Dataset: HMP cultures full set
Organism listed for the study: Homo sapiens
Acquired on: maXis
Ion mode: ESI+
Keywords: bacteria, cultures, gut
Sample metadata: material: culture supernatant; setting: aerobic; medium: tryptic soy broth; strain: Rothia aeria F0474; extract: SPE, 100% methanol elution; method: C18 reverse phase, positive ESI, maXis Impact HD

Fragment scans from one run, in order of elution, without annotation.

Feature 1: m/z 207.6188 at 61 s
No.	m/z (Th)	rel. int.
1	84.0363	676
2	86.0890	308
3	87.0914	34
4	101.0608	44
5	102.0478	71
6	115.0800	226
7	116.0806	36
8	130.0436	999
9	131.0457	33
10	141.1010	33
11	143.1133	536
12	144.0693	55
13	144.1191	59
14	145.0791	64
15	147.0667	70
16	166.1187	32
17	171.1098	95
18	189.0691	139
19	198.1203	50
20	199.1063	33

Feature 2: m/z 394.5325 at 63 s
No.	m/z (Th)	rel. int.
1	84.0367	912
2	84.0726	278
3	85.0405	106
4	86.0881	249
5	102.0486	549
6	110.0653	999
7	120.0737	89
8	129.0974	200
9	130.0449	596
10	136.0724	126
11	138.0612	142
12	147.0722	96
13	148.0566	917
14	167.0763	113
15	178.1313	507
16	199.0686	132
17	216.1211	134
18	217.0800	158
19	223.1535	599
20	235.0922	238
21	240.1324	151
22	244.1280	229
23	245.1297	192
24	246.1310	89
25	249.1626	153
26	251.1491	297
27	274.8193	92
28	309.1793	267
29	330.1796	113
30	357.2013	289
31	361.1974	185
32	367.1941	89
33	376.1898	600
34	376.6962	191
35	379.2073	101
36	392.2010	134

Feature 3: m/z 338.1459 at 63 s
No.	m/z (Th)	rel. int.
1	84.0371	927
2	86.0885	141
3	102.0488	982
4	110.0647	109
5	115.0836	66
6	116.0652	149
7	120.0755	142
8	129.0961	104
9	130.0451	812
10	148.0560	964
11	157.0932	289
12	167.0779	203
13	169.0951	65
14	181.0602	330
15	182.0606	80
16	185.0913	215
17	197.1238	67
18	198.0984	109
19	199.0699	343
20	199.1048	63
21	217.0811	415
22	218.0793	60
23	221.1219	65
24	227.0637	310
25	233.1156	97
26	235.0962	94
27	244.1599	103
28	245.0754	999
29	246.0780	96
30	247.1077	59
31	280.1304	60
32	298.1400	220
33	311.1311	127
34	314.1307	133
35	320.1432	84
36	332.1445	147

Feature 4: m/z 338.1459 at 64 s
No.	m/z (Th)	rel. int.
1	84.0370	845
2	84.0739	119
3	86.0891	124
4	102.0485	999
5	103.0506	72
6	110.0653	138
7	116.0641	96
8	120.0738	159
9	129.0965	120
10	130.0453	749
11	134.0670	110
12	139.0455	73
13	148.0555	658
14	149.0637	95
15	155.0797	90
16	157.0941	189
17	167.0811	103
18	173.0861	97
19	180.0764	125
20	181.0576	275
21	185.0904	212
22	187.1029	76
23	198.0940	74
24	199.0696	316
25	203.0996	78
26	207.1024	93
27	217.0804	326
28	227.0638	295
29	235.0928	230
30	245.0753	753
31	246.0829	81
32	298.1428	120
33	301.6729	75
34	311.1317	84
35	314.1312	77
36	332.1432	86

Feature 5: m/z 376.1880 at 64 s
No.	m/z (Th)	rel. int.
1	84.0386	250
2	84.0722	97
3	86.0889	336
4	87.0930	147
5	102.0490	262
6	116.0640	381
7	120.0750	425
8	125.0672	143
9	129.0965	92
10	135.0867	140
11	136.0718	393
12	150.0547	81
13	153.0982	191
14	155.0773	342
15	171.1110	92
16	181.0918	159
17	201.1242	170
18	213.0872	111
19	217.0844	129
20	219.1366	85
21	219.1467	89
22	229.1184	113
23	229.1533	364
24	233.1281	999
25	234.1352	104
26	245.0962	82
27	261.0921	116
28	261.1216	481
29	262.1287	182
30	267.1321	354
31	279.1351	216
32	312.1934	745
33	356.1954	98
34	358.1835	227
35	359.1864	91
36	376.1912	873

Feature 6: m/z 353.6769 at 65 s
No.	m/z (Th)	rel. int.
1	84.0377	76
2	84.0735	510
3	85.0761	54
4	86.0901	491
5	102.0482	107
6	104.0464	239
7	110.0653	136
8	120.0780	142
9	127.0816	999
10	128.0801	60
11	129.0622	61
12	129.0976	318
13	130.0799	183
14	142.1117	57
15	147.1105	320
16	155.0746	77
17	156.0718	62
18	161.0888	96
19	166.0823	67
20	175.0872	848
21	176.0904	57
22	177.0875	144
23	181.0570	127
24	186.0914	55
25	188.0706	107
26	199.0722	79
27	203.0810	136
28	217.0802	84
29	242.1822	56
30	245.0768	132
31	260.1956	459
32	261.0887	79
33	261.1966	101
34	294.1602	59
35	301.1693	54
36	318.1567	98

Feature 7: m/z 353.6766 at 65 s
No.	m/z (Th)	rel. int.
1	82.0589	126
2	84.0369	90
3	84.0742	319
4	86.0896	296
5	101.1020	45
6	102.0455	103
7	104.0457	315
8	120.0756	226
9	127.0825	999
10	128.0875	49
11	129.0986	216
12	130.0832	258
13	147.0747	67
14	147.1080	429
15	155.0784	43
16	159.0739	92
17	166.0794	57
18	175.0874	759
19	176.0854	52
20	181.0533	100
21	188.0695	63
22	195.0704	46
23	199.0693	139
24	201.0944	42
25	201.1207	105
26	203.0849	163
27	233.0947	72
28	242.1869	62
29	245.0777	144
30	260.1958	531
31	261.2000	92
32	277.1260	42
33	294.1535	42
34	301.1714	53
35	318.1592	77
36	353.6810	42

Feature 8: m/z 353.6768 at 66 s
No.	m/z (Th)	rel. int.
1	82.0567	63
2	84.0355	89
3	84.0751	201
4	86.0887	206
5	102.0504	99
6	104.0472	334
7	112.0806	59
8	115.0818	51
9	116.0664	81
10	120.0754	327
11	121.0787	62
12	127.0820	999
13	128.0848	98
14	129.0978	173
15	130.0808	242
16	141.0620	128
17	145.0586	60
18	147.1089	584
19	156.0781	90
20	166.0806	181
21	167.0897	52
22	175.0869	819
23	176.0843	54
24	181.0579	107
25	188.0744	91
26	201.1218	118
27	203.0750	76
28	217.0808	89
29	223.1068	82
30	235.1154	58
31	245.0743	153
32	260.1971	423
33	261.0869	52
34	281.1067	63
35	307.1211	55
36	312.1595	63

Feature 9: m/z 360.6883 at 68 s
No.	m/z (Th)	rel. int.
1	84.0376	113
2	84.0739	300
3	85.0773	52
4	86.0895	999
5	87.0919	83
6	93.0376	45
7	110.0653	945
8	114.0891	45
9	116.0647	895
10	129.0982	505
11	130.0989	53
12	144.0753	60
13	152.0786	55
14	152.1405	45
15	156.0739	60
16	156.0995	45
17	166.0567	62
18	176.1145	165
19	185.0938	41
20	199.1780	833
21	200.1852	43
22	226.1174	131
23	227.0646	49
24	227.1145	60
25	227.1754	431
26	235.1238	41
27	244.1271	80
28	247.1286	228
29	251.1534	81
30	289.1568	341
31	290.1566	53
32	303.1550	142
33	312.1583	97
34	351.6812	63
35	355.1647	103
36	360.6891	766

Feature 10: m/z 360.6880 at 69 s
No.	m/z (Th)	rel. int.
1	83.0552	49
2	84.0372	124
3	84.0736	316
4	86.0893	587
5	87.0923	52
6	88.0324	52
7	93.0366	39
8	110.0652	725
9	116.0438	42
10	116.0649	999
11	117.0687	42
12	129.0965	306
13	130.1003	51
14	132.0945	51
15	144.0762	45
16	147.0744	41
17	152.0782	64
18	156.0750	66
19	176.1155	182
20	181.0597	39
21	184.0969	42
22	199.1768	513
23	209.0919	73
24	217.1346	68
25	226.1160	101
26	227.0634	44
27	227.1751	233
28	239.1371	53
29	244.1243	59
30	247.1294	132
31	251.1476	56
32	253.1301	42
33	289.1576	272
34	303.1562	148
35	312.1639	112
36	360.6870	804

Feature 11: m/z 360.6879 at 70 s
No.	m/z (Th)	rel. int.
1	83.0513	34
2	84.0364	91
3	84.0738	236
4	86.0887	245
5	88.0322	37
6	102.0471	53
7	110.0651	775
8	111.0650	33
9	116.0653	999
10	117.0682	44
11	129.0982	346
12	134.0680	34
13	152.0806	64
14	156.0737	68
15	157.1317	33
16	175.1033	68
17	176.1147	94
18	181.0553	49
19	184.0942	70
20	199.1776	120
21	209.0896	78
22	223.1473	39
23	226.1148	74
24	226.1553	34
25	235.1203	75
26	239.1413	62
27	244.1266	95
28	247.1318	43
29	251.1484	69
30	253.1324	37
31	289.1585	344
32	303.1571	86
33	308.1439	44
34	312.1616	66
35	355.1645	59
36	360.6873	759

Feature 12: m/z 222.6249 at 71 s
No.	m/z (Th)	rel. int.
1	84.0368	999
2	85.0387	88
3	86.0880	176
4	102.0482	174
5	110.0534	31
6	115.0803	218
7	116.0622	60
8	120.0742	80
9	124.0684	31
10	126.0906	57
11	128.1020	38
12	130.0441	947
13	131.0446	53
14	132.0503	41
15	136.0895	32
16	138.0783	30
17	148.0569	46
18	156.1061	47
19	162.1109	37
20	166.1204	72
21	173.1252	709
22	174.1243	41
23	177.1087	33
24	199.0863	30
25	199.1064	31
26	201.1212	197

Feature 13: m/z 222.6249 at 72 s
No.	m/z (Th)	rel. int.
1	84.0370	999
2	85.0405	50
3	86.0875	295
4	87.0462	44
5	87.0942	62
6	94.0610	60
7	97.0748	49
8	101.0632	97
9	102.0491	92
10	104.0465	57
11	106.0486	50
12	107.0666	55
13	115.0808	188
14	120.0748	47
15	128.0656	44
16	130.0451	868
17	131.0419	59
18	131.0701	80
19	136.0934	94
20	140.1032	44
21	147.0719	121
22	150.0542	57
23	151.0560	42
24	151.0981	42
25	156.1032	59
26	173.1260	543
27	174.1325	57
28	180.1099	47
29	184.0976	117
30	192.1036	42
31	199.1104	55
32	201.1229	349
33	202.1273	54
34	204.1423	44
35	214.1155	42
36	221.0913	59

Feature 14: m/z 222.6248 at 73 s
No.	m/z (Th)	rel. int.
1	84.0369	559
2	85.0254	53
3	85.0434	80
4	86.0880	184
5	96.0752	82
6	101.0671	77
7	102.0475	152
8	104.0478	58
9	110.0464	56
10	115.0817	152
11	116.0645	85
12	120.0712	106
13	128.0595	60
14	130.0451	999
15	131.0461	138
16	133.0258	94
17	134.0246	63
18	136.0890	94
19	147.0785	77
20	150.0518	85
21	151.0591	73
22	157.0768	56
23	163.1207	58
24	166.1164	90
25	170.0598	82
26	173.1254	440
27	174.0716	353
28	174.1288	68
29	176.0703	92
30	178.0672	68
31	184.0991	90
32	191.1034	80
33	197.1109	80
34	201.1224	196
35	203.0988	77
36	206.0786	77

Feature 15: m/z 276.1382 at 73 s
No.	m/z (Th)	rel. int.
1	84.0370	132
2	86.0899	149
3	110.0652	278
4	116.0650	466
5	117.0686	64
6	120.0753	815
7	121.0787	52
8	155.0891	84
9	186.0894	57
10	231.1117	522
11	232.1136	97
12	249.0959	42
13	259.1072	999
14	260.1110	114
15	266.1259	156

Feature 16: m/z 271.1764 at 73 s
No.	m/z (Th)	rel. int.
1	84.0374	106
2	86.0894	999
3	87.0911	55
4	88.0350	31
5	110.0637	51
6	115.0799	39
7	116.0663	60
8	127.0814	232
9	142.0934	38
10	143.1149	96
11	152.0770	54
12	155.0798	110
13	159.0908	35
14	169.1283	103
15	171.1097	90
16	175.1158	305
17	186.1215	393
18	219.1080	44
19	256.1461	39
20	257.1594	68

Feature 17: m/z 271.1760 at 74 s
No.	m/z (Th)	rel. int.
1	86.0890	999
2	87.0925	68
3	116.0635	37
4	127.0820	149
5	143.1147	86
6	155.0771	60
7	169.1320	56
8	171.1100	102
9	175.1155	154
10	186.1214	524

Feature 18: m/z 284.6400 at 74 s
No.	m/z (Th)	rel. int.
1	83.0516	32
2	84.0355	48
3	86.0893	355
4	90.0446	33
5	93.0365	30
6	98.0518	195
7	110.0654	999
8	111.0704	33
9	116.0647	74
10	126.0502	312
11	127.0849	42
12	137.0668	90
13	142.0520	44
14	142.1178	70
15	144.0599	77
16	155.0752	43
17	156.0735	86
18	165.0616	108
19	166.0607	112
20	209.0985	42
21	221.0883	31
22	225.0936	39
23	227.1136	260
24	234.1221	81
25	244.1629	50
26	253.1279	33
27	267.1372	37

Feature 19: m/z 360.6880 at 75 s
No.	m/z (Th)	rel. int.
1	84.0367	77
2	84.0736	125
3	86.0896	70
4	110.0655	495
5	116.0650	999
6	117.0680	54
7	129.0971	271
8	156.0718	42
9	166.0568	37
10	176.1170	45
11	181.0587	43
12	226.1180	55
13	235.1169	43
14	239.1436	58
15	251.1504	48
16	253.1281	50
17	289.1573	373
18	303.1561	107
19	312.1615	48
20	352.1774	46
21	355.1599	49
22	360.6881	922

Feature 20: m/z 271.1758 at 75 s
No.	m/z (Th)	rel. int.
1	84.0720	45
2	86.0890	999
3	87.0919	63
4	102.0475	43
5	110.0665	33
6	112.0837	32
7	116.0623	31
8	125.0645	39
9	127.0832	189
10	129.0972	37
11	143.1113	64
12	155.0774	141
13	156.0726	49
14	158.0913	39
15	169.1311	79
16	171.1078	105
17	175.1164	207
18	186.1211	275
19	187.1246	43
20	189.0632	54
21	215.1394	55
22	254.1413	36
23	257.1605	48

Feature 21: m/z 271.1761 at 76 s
No.	m/z (Th)	rel. int.
1	83.0549	75
2	84.0206	37
3	84.0702	38
4	86.0893	999
5	87.0905	43
6	103.0444	66
7	105.0625	76
8	110.0678	41
9	111.0870	55
10	112.0792	58
11	120.0740	112
12	127.0800	294
13	128.0966	38
14	129.1014	66
15	131.0659	41
16	143.1129	75
17	155.0748	69
18	156.0752	42
19	168.0043	37
20	169.0817	36
21	169.1289	104
22	171.1060	90
23	174.1238	35
24	175.1122	171
25	186.1249	267
26	188.0799	38
27	192.1125	35
28	201.1232	46
29	215.1436	53
30	227.8019	42
31	229.1276	36
32	236.0890	48
33	249.0637	38
34	253.1345	46
35	254.1079	49
36	255.1474	44

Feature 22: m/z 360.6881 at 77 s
No.	m/z (Th)	rel. int.
1	84.0367	79
2	84.0737	137
3	86.0891	87
4	110.0654	484
5	111.0677	30
6	116.0651	999
7	117.0677	56
8	129.0974	265
9	156.0726	47
10	166.0582	33
11	176.1160	67
12	181.0571	41
13	223.1539	33
14	226.1164	43
15	235.1179	40
16	239.1448	51
17	251.1476	39
18	253.1289	57
19	289.1574	343
20	303.1549	104
21	312.1608	50
22	355.1613	59
23	360.6878	850

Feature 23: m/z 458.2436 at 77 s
No.	m/z (Th)	rel. int.
1	84.0732	330
2	86.0892	732
3	87.0922	42
4	102.0479	42
5	116.0649	123
6	129.0970	391
7	131.1120	49
8	138.1245	62
9	183.1464	59
10	197.1605	58
11	199.1782	117
12	200.1771	33
13	203.1000	999
14	204.1037	105
15	222.1216	51
16	225.1235	44
17	227.1740	65
18	228.1707	38
19	229.1524	120
20	239.1489	79
21	240.1339	81
22	242.1479	113
23	245.1118	175
24	323.2456	36
25	341.2559	263
26	342.2015	35
27	342.2591	67
28	343.1994	59
29	356.1891	109
30	356.6868	55
31	360.6857	73
32	373.1703	45
33	391.7250	60
34	444.2452	36
35	456.3177	260
36	458.2469	50

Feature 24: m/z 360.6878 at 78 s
No.	m/z (Th)	rel. int.
1	84.0369	71
2	84.0731	153
3	86.0888	81
4	110.0652	475
5	111.0671	31
6	116.0650	999
7	117.0685	43
8	129.0974	268
9	156.0728	37
10	166.0575	39
11	176.1152	68
12	181.0581	34
13	226.1176	55
14	235.1185	46
15	239.1426	48
16	251.1485	52
17	253.1290	52
18	289.1576	379
19	303.1548	116
20	312.1613	48
21	337.1523	32
22	352.1741	35
23	355.1616	45
24	360.6875	892

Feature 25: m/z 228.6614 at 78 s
No.	m/z (Th)	rel. int.
1	84.0733	591
2	86.0882	572
3	95.0585	35
4	101.1002	94
5	110.0640	47
6	112.0833	39
7	116.0647	999
8	117.0687	111
9	129.0964	886
10	130.0618	31
11	130.1017	96
12	138.1194	77
13	157.1312	225
14	158.1264	30
15	166.0608	30
16	175.1190	35
17	183.1456	269
18	197.1628	249
19	200.1767	76
20	210.0745	35
21	210.1365	34
22	211.1025	49
23	211.1519	48
24	227.1069	56
25	227.1512	55

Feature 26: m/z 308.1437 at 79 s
No.	m/z (Th)	rel. int.
1	84.0374	771
2	84.0732	987
3	86.0888	477
4	102.0488	197
5	104.0462	461
6	110.0662	365
7	111.0868	161
8	118.0613	175
9	120.0738	110
10	129.0971	999
11	132.0739	140
12	133.0252	116
13	139.0823	210
14	146.0554	348
15	148.0580	102
16	149.0997	107
17	150.0553	566
18	156.0751	101
19	171.0940	110
20	181.0956	166
21	182.0934	104
22	188.0680	505
23	189.0699	106
24	195.1117	222
25	205.0961	633
26	206.0972	134
27	209.0908	232
28	222.1242	418
29	227.1041	110
30	240.1348	349
31	241.1266	130
32	275.1337	209
33	284.1407	775
34	285.1426	162
35	286.1386	130
36	306.1479	142

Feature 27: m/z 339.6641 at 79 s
No.	m/z (Th)	rel. int.
1	84.0370	61
2	86.0889	130
3	110.0648	119
4	116.0660	33
5	120.0750	48
6	121.0349	33
7	129.0982	31
8	130.0446	117
9	147.0720	285
10	161.0669	34
11	165.0739	117
12	166.0779	42
13	171.0596	37
14	172.0474	67
15	174.0603	32
16	189.0744	115
17	190.0589	466
18	191.0618	64
19	193.0704	124
20	204.1039	30
21	217.0693	113
22	218.0566	41
23	218.0695	39
24	226.1216	33
25	227.1034	208
26	235.0821	999
27	236.0873	77
28	244.1277	286
29	244.1659	42
30	245.1300	38
31	294.1213	153
32	304.1045	414
33	305.1061	60
34	322.1149	354
35	323.1151	47

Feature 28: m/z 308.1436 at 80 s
No.	m/z (Th)	rel. int.
1	84.0381	392
2	84.0738	599
3	85.0763	72
4	86.0901	113
5	102.0486	203
6	104.0461	545
7	116.0640	93
8	120.0773	163
9	129.0974	999
10	130.0602	117
11	130.1000	82
12	132.0773	74
13	133.0263	86
14	139.0824	71
15	146.0560	179
16	150.0536	397
17	177.1002	91
18	181.0938	89
19	188.0669	330
20	189.0788	80
21	195.1100	119
22	199.1046	73
23	205.0962	472
24	206.1004	138
25	209.0889	263
26	211.1189	149
27	220.1197	123
28	222.1247	88
29	240.1348	325
30	241.1352	91
31	261.1375	69
32	275.1367	321
33	276.1401	83
34	284.1399	400
35	285.1494	69
36	292.1655	81

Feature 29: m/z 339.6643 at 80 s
No.	m/z (Th)	rel. int.
1	84.0348	106
2	86.0900	148
3	101.0655	46
4	110.0661	130
5	111.0500	38
6	115.0790	46
7	129.0963	58
8	130.0452	179
9	135.0498	39
10	147.0728	295
11	147.1118	32
12	156.0740	35
13	161.0648	67
14	165.0727	143
15	168.0206	37
16	172.0452	51
17	174.0632	53
18	189.0748	172
19	190.0598	421
20	191.0633	74
21	193.0692	118
22	204.1048	63
23	207.0865	32
24	217.0705	209
25	218.0536	60
26	227.1016	277
27	235.0818	999
28	236.0817	89
29	244.1284	462
30	245.1305	71
31	280.1686	101
32	294.1168	140
33	304.1033	401
34	305.1078	66
35	322.1150	629

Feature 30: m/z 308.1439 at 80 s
No.	m/z (Th)	rel. int.
1	84.0377	449
2	84.0731	739
3	86.0883	137
4	102.0496	212
5	104.0471	578
6	110.0689	101
7	116.0649	105
8	118.0603	82
9	120.0766	135
10	129.0981	999
11	130.0441	144
12	130.1005	98
13	131.0648	77
14	133.0260	144
15	139.0825	81
16	146.0567	147
17	150.0534	443
18	150.0900	66
19	181.0937	173
20	188.0680	425
21	195.1116	140
22	199.1048	65
23	205.0948	425
24	209.0882	208
25	211.1110	173
26	222.1211	247
27	240.1336	610
28	241.1363	141
29	247.1078	167
30	251.1042	68
31	260.1365	94
32	261.1424	71
33	275.1382	286
34	284.1422	675
35	292.1649	91
36	306.1380	141

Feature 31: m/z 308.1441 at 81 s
No.	m/z (Th)	rel. int.
1	84.0370	391
2	84.0734	649
3	86.0911	135
4	102.0496	155
5	104.0464	325
6	111.0886	131
7	112.0822	74
8	118.0599	76
9	120.0742	95
10	129.0988	999
11	130.0415	68
12	130.0599	82
13	130.1002	89
14	133.0256	129
15	144.0756	103
16	146.0535	150
17	150.0536	372
18	164.0790	60
19	170.0592	71
20	171.0924	102
21	177.0998	115
22	179.1159	90
23	181.0958	124
24	188.0698	222
25	195.1096	92
26	199.1073	93
27	205.0942	313
28	209.0912	133
29	222.1236	216
30	240.1319	325
31	247.1115	113
32	248.1257	59
33	275.1359	202
34	284.1415	727
35	286.1419	108
36	306.1486	96

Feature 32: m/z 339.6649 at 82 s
No.	m/z (Th)	rel. int.
1	84.0388	70
2	84.0742	35
3	86.0881	116
4	95.0547	62
5	110.0672	109
6	130.0457	139
7	136.0694	37
8	147.0732	265
9	147.1158	33
10	157.0864	38
11	162.0646	74
12	165.0727	74
13	171.0654	39
14	174.0630	41
15	189.0754	204
16	190.0573	464
17	191.0642	34
18	193.0695	119
19	204.1031	75
20	217.0726	75
21	218.0526	47
22	227.0996	184
23	235.0466	68
24	235.0808	999
25	236.0877	58
26	244.1281	385
27	244.1619	54
28	262.1624	34
29	276.1081	48
30	294.1220	51
31	304.1048	460
32	305.1084	88
33	322.1155	403
34	323.1199	77
35	329.1903	34
36	338.1314	45

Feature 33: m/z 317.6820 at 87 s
No.	m/z (Th)	rel. int.
1	84.0371	128
2	84.0735	312
3	91.0470	119
4	101.0647	52
5	102.0491	88
6	116.0651	120
7	119.0429	127
8	120.0763	65
9	125.0660	49
10	129.0977	565
11	130.0447	184
12	136.0714	999
13	137.0754	46
14	142.0826	54
15	147.0408	100
16	147.0726	207
17	148.0559	47
18	153.0977	62
19	173.0886	64
20	173.1261	105
21	181.0952	45
22	199.1132	90
23	210.1595	58
24	227.1007	215
25	244.1288	526
26	244.1628	159
27	245.1314	64
28	245.1644	41
29	247.1434	50
30	255.1117	92
31	256.1650	71
32	275.1370	60
33	286.1663	389
34	292.1638	142
35	300.1700	112
36	317.6813	46

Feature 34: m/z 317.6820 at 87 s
No.	m/z (Th)	rel. int.
1	84.0370	171
2	84.0737	209
3	91.0473	76
4	101.0643	55
5	102.0491	93
6	115.0799	36
7	116.0656	64
8	119.0433	99
9	120.0769	48
10	129.0977	419
11	130.0454	169
12	130.0986	37
13	136.0713	999
14	137.0755	78
15	147.0410	89
16	147.0720	191
17	148.0574	39
18	173.0894	47
19	173.1251	58
20	197.1269	57
21	199.1134	61
22	227.1022	231
23	231.1514	58
24	244.1282	622
25	244.1637	127
26	245.1298	80
27	247.1406	53
28	255.1124	84
29	256.1635	122
30	275.1372	86
31	286.1655	372
32	292.1651	224
33	295.1693	46
34	300.1700	53
35	309.1668	75
36	317.6830	64

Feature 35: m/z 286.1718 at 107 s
No.	m/z (Th)	rel. int.
1	84.0359	363
2	84.0710	157
3	86.0873	399
4	88.0293	33
5	97.0612	38
6	106.0427	134
7	110.0620	64
8	116.0641	999
9	117.0663	98
10	120.0728	375
11	121.0799	83
12	126.0484	95
13	129.0961	45
14	143.1120	646
15	144.1212	57
16	145.0333	34
17	156.0696	81
18	171.1046	145
19	195.0586	36
20	195.1140	100
21	199.0607	43
22	217.0801	78
23	217.1286	118
24	218.1321	40
25	226.1157	43
26	226.1486	37
27	234.1681	42
28	244.1630	47
29	245.1196	103
30	246.1225	43
31	262.1456	39
32	263.0609	36
33	266.1433	40
34	271.1201	41
35	273.0838	45
36	280.1239	43

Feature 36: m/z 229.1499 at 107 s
No.	m/z (Th)	rel. int.
1	78.0395	67
2	86.0881	112
3	95.0529	72
4	98.0824	27
5	110.0742	50
6	116.0594	85
7	127.1114	47
8	129.0935	60
9	132.0943	65
10	136.0421	65
11	138.1026	42
12	144.0735	75
13	145.0319	57
14	150.1043	60
15	154.0585	35
16	163.0446	80
17	181.0919	47
18	181.9409	60
19	182.0967	52
20	186.0544	70
21	187.0527	77
22	196.0401	75
23	200.1945	35
24	201.1158	107
25	210.1316	65
26	211.0808	42
27	211.1223	50
28	212.0380	62
29	212.1159	70
30	213.1481	47
31	219.0131	47
32	226.1482	65
33	229.1508	999

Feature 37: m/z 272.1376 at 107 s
No.	m/z (Th)	rel. int.
1	84.0359	999
2	84.0736	151
3	86.0880	603
4	87.0892	72
5	102.0474	110
6	110.0637	90
7	115.0801	257
8	116.0650	118
9	116.0863	78
10	130.0420	666
11	143.1098	507
12	144.1172	106
13	148.0542	182
14	154.0897	82
15	156.0747	139
16	169.0618	80
17	170.0515	88
18	171.0832	72
19	171.1075	227
20	181.0941	116
21	190.1016	139
22	192.0561	69
23	198.1218	92
24	198.9702	69
25	202.0565	69
26	209.1215	100
27	220.1320	72
28	226.1162	531
29	227.1016	98
30	241.0791	345
31	242.0830	114
32	251.0978	80
33	253.1481	98
34	260.0919	94
35	261.1200	88
36	268.1628	210

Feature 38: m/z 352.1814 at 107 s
No.	m/z (Th)	rel. int.
1	84.0363	136
2	84.0726	60
3	86.0883	382
4	102.0458	49
5	110.0621	94
6	119.0422	38
7	120.0707	36
8	125.0665	39
9	129.0948	72
10	130.0563	54
11	136.0691	382
12	138.0464	84
13	143.1113	999
14	144.1134	67
15	148.0517	54
16	157.0926	64
17	165.0474	118
18	166.0524	33
19	171.0715	40
20	171.1048	230
21	181.0871	38
22	182.0755	309
23	185.0883	77
24	191.1122	42
25	213.0807	45
26	238.1284	39
27	241.1314	43
28	251.1474	33
29	253.1108	36
30	253.1433	92
31	253.8924	34
32	254.1280	39
33	301.1472	36
34	302.1553	36
35	315.1487	37
36	350.1991	521

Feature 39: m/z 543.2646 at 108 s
No.	m/z (Th)	rel. int.
1	115.0781	45
2	198.1154	31
3	226.1119	133
4	244.1217	85
5	258.1000	55
6	259.0857	37
7	276.1107	30
8	356.1349	50
9	373.1626	999
10	374.1656	156
11	543.2652	52

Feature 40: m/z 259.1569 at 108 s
No.	m/z (Th)	rel. int.
1	84.0416	50
2	84.0717	631
3	85.0557	60
4	86.0867	157
5	101.0953	95
6	102.0952	45
7	112.0754	41
8	118.0571	41
9	120.0648	50
10	120.0827	51
11	129.0938	442
12	130.0789	265
13	130.0964	146
14	130.9303	44
15	136.0637	79
16	143.1087	58
17	147.1089	142
18	154.0682	82
19	156.0726	61
20	157.0771	82
21	170.0514	170
22	171.0557	42
23	174.0808	45
24	178.0260	47
25	195.1379	106
26	196.1259	50
27	197.1205	81
28	213.1639	67
29	230.0946	64
30	231.1658	57
31	235.0416	61
32	240.1328	82
33	244.0838	50
34	244.1645	52
35	253.0929	48
36	259.1568	999
